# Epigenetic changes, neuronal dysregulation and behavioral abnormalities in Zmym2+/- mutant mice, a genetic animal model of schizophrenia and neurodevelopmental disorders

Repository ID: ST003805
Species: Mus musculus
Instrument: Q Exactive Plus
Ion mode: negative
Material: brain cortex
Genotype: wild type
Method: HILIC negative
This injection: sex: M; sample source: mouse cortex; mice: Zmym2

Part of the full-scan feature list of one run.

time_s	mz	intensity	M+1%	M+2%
280	123.992	9.4e5	-	-
280	524.300	3.1e5	33	-
280	292.892	2.1e5	-	-
280	276.943	1.7e5	-	-
280	95.997	1.5e5	-	-
280	142.020	6.6e5	-	-
280	75.009	2.1e5	-	-
280	156.952	1.2e5	-	-
280	124.999	1.1e6	-	-
280	174.962	1.4e5	-	-
281	122.976	3.0e5	-	-
281	194.940	1.3e5	-	-
281	87.009	1.3e6	-	-
281	108.020	8.3e5	-	-
281	101.024	3.7e5	-	-
281	130.087	2.4e5	-	-
281	76.970	9.9e5	-	-
282	73.030	3.0e5	-	-
282	75.009	2.1e5	-	-
282	123.992	9.1e5	-	-
282	568.269	8.9e5	32	9
282	590.251	1.5e5	38	-
282	522.284	1.4e5	-	-
283	97.988	4.2e5	-	-
283	136.937	1.3e5	-	-
283	94.981	8.4e5	-	-
283	333.060	8.9e5	-	-
283	142.999	7.9e5	-	-
283	73.029	3.9e5	-	-
284	97.988	3.7e5	-	-
284	131.083	2.5e5	-	-
284	123.992	8.7e5	-	-
285	124.999	1.1e6	-	-
285	76.970	8.6e5	-	-
285	99.009	4.7e5	-	-
285	129.019	4.2e5	-	-
285	287.052	1.4e5	-	-
286	142.999	8.2e5	-	-
286	127.004	1.2e5	-	-
286	71.014	8.6e5	-	-
286	123.992	8.4e5	-	-
286	116.007	4.4e5	-	-
286	73.030	3.6e5	-	-
286	113.025	2.9e5	-	-
286	174.800	1.5e5	-	-
286	111.009	1.3e5	-	-
287	99.009	4.8e5	-	-
287	85.030	2.4e5	-	-
287	112.988	1.9e5	-	-
287	83.014	1.7e5	-	-
287	101.024	3.4e5	-	-
287	174.017	2.9e5	-	-
287	95.997	1.3e5	-	-
287	511.329	1.2e5	-	-
288	323.016	1.8e5	-	-
288	76.970	1.0e6	-	-
288	97.988	3.5e5	-	-
288	129.019	3.0e5	-	-
289	123.992	8.3e5	-	-
289	236.004	4.6e5	-	-
289	325.042	3.2e5	10	-
289	90.986	1.2e5	-	-
290	152.023	9.9e5	7	-
290	99.008	3.4e5	-	-
290	131.083	1.7e5	-	-
291	94.981	7.3e5	-	-
291	122.976	2.9e5	-	-
291	286.974	1.6e5	-	-
291	76.970	1.1e6	-	-
291	75.009	1.8e5	-	-
292	108.020	1.4e6	-	-
292	94.981	7.2e5	-	-
292	142.999	1.0e6	-	-
292	124.999	7.1e5	-	-
292	99.009	5.0e5	6	-
292	97.988	3.1e5	-	-
292	151.034	2.8e5	-	-
292	328.985	2.2e5	11	-
292	105.019	2.0e5	-	-
292	76.970	9.2e5	-	-
292	75.009	1.6e5	-	-
293	94.981	7.9e5	-	-
293	246.981	3.2e5	-	-
293	122.976	2.8e5	-	-
293	124.988	1.9e5	-	-
293	410.988	1.7e5	-	-
293	129.019	3.3e5	-	-
294	99.009	7.4e5	5	-
294	71.014	5.4e5	-	-
295	76.970	1.2e6	-	-
295	94.981	9.2e5	-	-
295	108.996	3.0e5	-	-
295	204.971	2.2e5	-	-
295	129.019	4.0e5	-	-
295	97.988	2.6e5	-	-
295	231.135	1.7e5	13	-
296	75.009	1.4e5	-	-
296	71.014	6.1e5	-	-
296	99.009	9.4e5	-	-
297	154.999	3.2e5	8	-
297	124.988	3.2e5	7	-
297	122.976	2.6e5	-	-
297	73.030	2.5e5	-	-
297	124.999	6.2e5	-	-
297	129.019	4.3e5	-	-
297	168.963	1.6e5	-	-
297	143.992	1.4e5	-	-
297	99.009	1.1e6	-	-
297	146.966	7.5e5	-	-
297	71.014	7.3e5	-	-
297	257.987	5.5e5	7	-
297	128.035	1.6e5	-	-
298	75.009	1.3e5	-	-
299	76.970	1.1e6	-	-
299	407.282	3.3e5	-	-
299	97.988	2.6e5	-	-
299	122.976	2.5e5	-	-
300	76.970	9.5e5	-	-
300	132.030	3.7e5	-	-
300	99.009	9.5e5	-	-
300	144.002	1.3e5	-	-
301	71.014	6.0e5	-	-
301	130.087	2.2e5	-	-
301	75.009	1.3e5	-	-
301	76.970	1.1e6	-	-
301	94.981	7.9e5	-	-
301	73.030	2.8e5	-	-
301	97.988	2.3e5	-	-
301	332.035	1.5e5	11	-
302	101.024	3.5e5	-	-
302	250.031	7.6e5	9	-
302	231.024	7.2e5	6	-
302	129.039	1.2e6	-	-
302	217.008	1.6e5	-	-
303	528.080	3.3e5	-	-
303	550.062	2.4e5	-	-
303	359.046	1.4e6	-	-
303	122.976	3.0e5	-	-
304	228.049	1.7e5	-	-
304	102.052	3.5e5	-	-
304	130.087	2.8e5	-	-
304	102.050	1.3e5	-	-
304	71.014	1.2e6	-	-
304	102.059	3.1e5	-	-
304	360.049	1.6e5	-	-
304	331.047	1.3e5	-	-
304	353.038	1.2e5	-	-
304	85.030	4.9e5	-	-
304	100.040	4.4e5	-	-
305	129.020	7.2e5	-	-
305	147.043	6.6e5	-	-
305	101.024	5.1e5	-	-
305	244.014	1.9e5	-	-
305	84.046	1.5e5	-	-
305	89.024	1.4e6	-	-
305	514.065	3.3e5	-	-
305	536.046	2.2e5	-	-
305	82.030	1.5e5	-	-
305	155.002	1.4e5	-	-
305	71.014	1.5e6	-	-
305	73.114	1.4e5	-	-
306	130.040	3.8e5	-	-
306	149.054	1.4e5	-	-
306	324.051	1.6e5	-	-
307	345.030	8.9e5	-	-
307	89.037	2.4e5	-	-
307	74.025	1.3e5	-	-
307	70.030	1.5e5	-	-
307	323.048	1.3e6	-	-
307	500.049	2.8e5	-	-
308	134.035	1.3e6	7	-
308	88.120	2.9e5	-	-
308	331.014	7.8e5	11	-
308	123.992	5.9e5	-	-
308	88.043	4.7e5	-	-
308	88.038	3.9e5	-	-
308	97.988	2.7e5	-	-
308	214.034	1.4e5	-	-
309	309.032	8.5e5	-	-
309	76.970	8.1e5	-	-
309	88.044	1.6e5	-	-
309	72.009	3.9e5	-	-
309	229.999	2.0e5	-	-
309	154.012	1.3e6	5	-
309	522.031	2.5e5	-	-
309	508.015	1.8e5	-	-
309	89.024	1.3e6	-	-
309	486.034	2.7e5	-	-
310	124.999	5.1e5	-	-
311	217.008	5.3e5	-	-
311	236.016	5.3e5	-	-
311	123.992	4.8e5	-	-
311	487.101	1.5e5	-	-
311	428.027	2.0e5	-	-
311	76.970	1.2e6	-	-
311	94.981	8.9e5	-	-
312	129.020	2.7e5	-	-
312	131.083	1.9e5	-	-
312	231.024	1.6e5	-	-
313	76.970	1.2e6	-	-
313	75.009	1.2e5	-	-
313	89.024	1.5e6	-	-
313	160.062	1.0e6	-	-
313	124.999	4.8e5	-	-
313	98.972	2.7e5	-	-
314	135.030	5.1e5	-	-
314	122.976	3.1e5	-	-
314	116.072	2.7e5	7	-
314	142.051	1.8e5	7	-
314	96.976	3.0e5	-	-
314	182.044	2.4e5	-	-
314	176.043	2.2e5	-	-
314	97.988	2.1e5	-	-
314	112.052	4.5e5	-	-
315	257.987	3.2e5	9	-
315	73.030	2.5e5	-	-
315	151.026	1.8e5	-	-
315	98.972	7.3e5	-	-
315	76.970	1.3e6	-	-
315	101.024	1.9e5	-	-
316	227.102	4.0e5	-	-
316	97.988	2.0e5	-	-
316	75.009	1.2e5	-	-
317	123.992	5.0e5	-	-
317	73.030	2.6e5	-	-
318	88.040	5.3e5	-	-
318	146.966	9.9e5	-	-
318	142.999	9.1e5	-	-
318	71.014	3.3e5	-	-
318	122.976	3.2e5	-	-
318	230.076	1.5e5	-	-
318	124.988	1.2e5	-	-
319	78.966	6.8e5	-	-
319	76.970	1.3e6	-	-
319	90.986	1.2e5	-	-
319	142.999	9.4e5	-	-
319	124.999	4.4e5	-	-
319	108.996	3.1e5	-	-
319	246.982	1.7e5	-	-
320	122.976	3.2e5	-	-
320	97.988	2.1e5	-	-
320	99.972	1.6e5	-	-
320	124.988	1.4e5	-	-
321	76.970	1.3e6	-	-
321	99.972	2.2e5	-	-
321	221.060	1.4e5	9	-
322	142.999	8.8e5	-	-
322	129.019	2.1e5	-	-
322	293.176	1.6e5	-	-
322	124.988	1.3e5	-	-
322	96.976	1.2e6	-	-
322	76.970	1.4e6	-	-
322	73.030	2.7e5	-	-
323	76.970	1.4e6	-	-
323	132.030	3.7e5	-	-
323	142.999	8.6e5	-	-
323	122.976	3.4e5	-	-
323	176.949	1.4e5	-	-
323	146.966	9.9e5	-	-
323	124.999	4.7e5	-	-
323	97.988	1.9e5	-	-
323	124.007	1.4e5	-	-
324	99.972	2.7e5	10	-
324	78.966	1.1e6	-	-
324	123.992	4.6e5	-	-
324	100.969	1.9e5	-	-
325	275.125	2.9e5	15	-
325	96.976	1.2e6	-	-
325	78.966	1.1e6	-	-
325	130.087	2.4e5	-	-
325	129.019	1.7e5	-	-
325	124.999	4.3e5	-	-
326	97.988	2.1e5	-	-
326	73.030	2.4e5	6	-
326	99.006	1.6e5	-	-
326	145.098	1.2e6	-	-
326	173.958	5.6e5	-	-
327	76.970	1.4e6	-	-
327	129.019	1.8e5	-	-
327	99.009	3.6e5	-	-
327	122.976	3.6e5	-	-
327	146.966	9.9e5	-	-
327	73.030	2.6e5	-	-
327	97.988	2.1e5	-	-
327	123.992	4.8e5	-	-
327	124.999	4.2e5	-	-
327	128.035	1.4e5	-	-
327	124.988	1.2e5	-	-
328	78.966	9.9e5	-	-
329	129.019	1.6e5	-	-
329	142.999	7.0e5	-	-
329	124.999	4.1e5	-	-
330	73.030	2.5e5	-	-
330	76.970	1.5e6	-	-
330	123.992	4.2e5	-	-
330	94.981	1.0e6	-	-
330	78.966	8.6e5	-	-
330	108.996	3.1e5	-	-
330	128.035	1.6e5	-	-
331	378.098	1.5e5	15	-
331	129.019	1.8e5	-	-
331	122.976	3.5e5	-	-
331	73.030	2.5e5	-	-
332	123.992	4.3e5	-	-
332	76.970	1.3e6	-	-
332	142.999	7.4e5	-	-
332	97.988	1.9e5	-	-
333	177.040	1.6e5	-	-
333	112.052	4.3e5	-	-
333	130.087	2.3e5	-	-
333	73.030	2.6e5	-	-
333	129.019	1.5e5	-	-
334	146.966	9.2e5	-	-
334	142.999	6.7e5	-	-
334	97.988	1.8e5	-	-
334	254.961	1.5e5	-	-
334	112.052	4.6e5	-	-
334	124.999	3.9e5	-	-
334	130.087	2.2e5	-	-
335	146.966	9.9e5	-	-
335	122.976	3.6e5	-	-
335	76.970	1.4e6	-	-
335	108.996	3.0e5	-	-
336	94.981	1.1e6	-	-
336	73.030	2.6e5	-	-
336	78.966	5.8e5	-	-
336	102.056	2.6e5	-	-
336	142.999	7.0e5	-	-
336	112.052	4.4e5	-	-
336	123.992	4.1e5	-	-
336	124.999	4.0e5	-	-
336	99.009	3.3e5	-	-
337	76.970	1.4e6	-	-
337	146.966	9.4e5	-	-
337	97.988	1.6e5	-	-
337	124.999	4.0e5	-	-
337	130.087	2.3e5	-	-
338	89.024	1.4e6	-	-
338	122.976	3.5e5	-	-
338	112.052	4.0e5	-	-
339	76.970	1.3e6	-	-
340	73.030	2.4e5	-	-
340	129.019	1.5e5	-	-
340	76.970	1.3e6	-	-
340	99.009	3.4e5	-	-
340	97.988	1.7e5	-	-
341	94.981	1.1e6	-	-
341	108.996	3.2e5	-	-
341	73.030	2.6e5	-	-
341	122.976	3.8e5	-	-
341	129.019	1.6e5	-	-
342	130.087	2.0e5	-	-
342	132.030	1.8e5	-	-
342	124.999	3.6e5	-	-
343	73.030	2.5e5	-	-
343	258.039	1.8e5	-	-
343	289.116	2.8e5	-	-
343	271.105	1.4e5	10	-
343	171.007	1.3e5	-	-
343	123.992	4.1e5	-	-
344	118.993	3.8e5	-	-
344	78.966	3.3e5	-	-
344	73.030	2.5e5	-	-
344	129.019	1.4e5	-	-
344	122.976	3.8e5	-	-
345	99.009	3.0e5	-	-
345	105.019	2.2e5	-	-
345	76.970	1.4e6	-	-
345	279.567	1.3e5	27	-
346	97.988	1.8e5	-	-
346	119.017	1.5e5	-	-
347	122.976	4.0e5	-	-
347	129.020	1.6e5	-	-
348	146.966	8.8e5	-	-
348	98.972	6.3e5	-	-
348	142.999	6.1e5	-	-
348	130.087	2.1e5	-	-
348	419.064	3.5e5	-	-
348	73.030	2.5e5	-	-
349	124.999	3.5e5	-	-
349	122.976	3.9e5	-	-
349	123.992	3.8e5	-	-
349	253.021	1.2e5	-	-
349	146.966	8.1e5	-	-
350	98.972	5.3e5	-	-
350	306.077	3.6e5	-	-
350	73.030	2.5e5	4	-
350	467.036	1.9e5	13	-
350	437.075	1.3e5	-	-
351	76.970	1.5e6	-	-
351	112.052	4.9e5	-	-
351	130.087	2.5e5	-	-
351	445.054	1.4e6	13	-
351	94.981	1.1e6	-	-
352	124.999	3.3e5	-	-
352	390.255	1.4e5	-	-
352	122.976	4.1e5	-	-
353	94.981	1.0e6	-	-
353	142.999	5.8e5	-	-
353	123.992	3.7e5	-	-
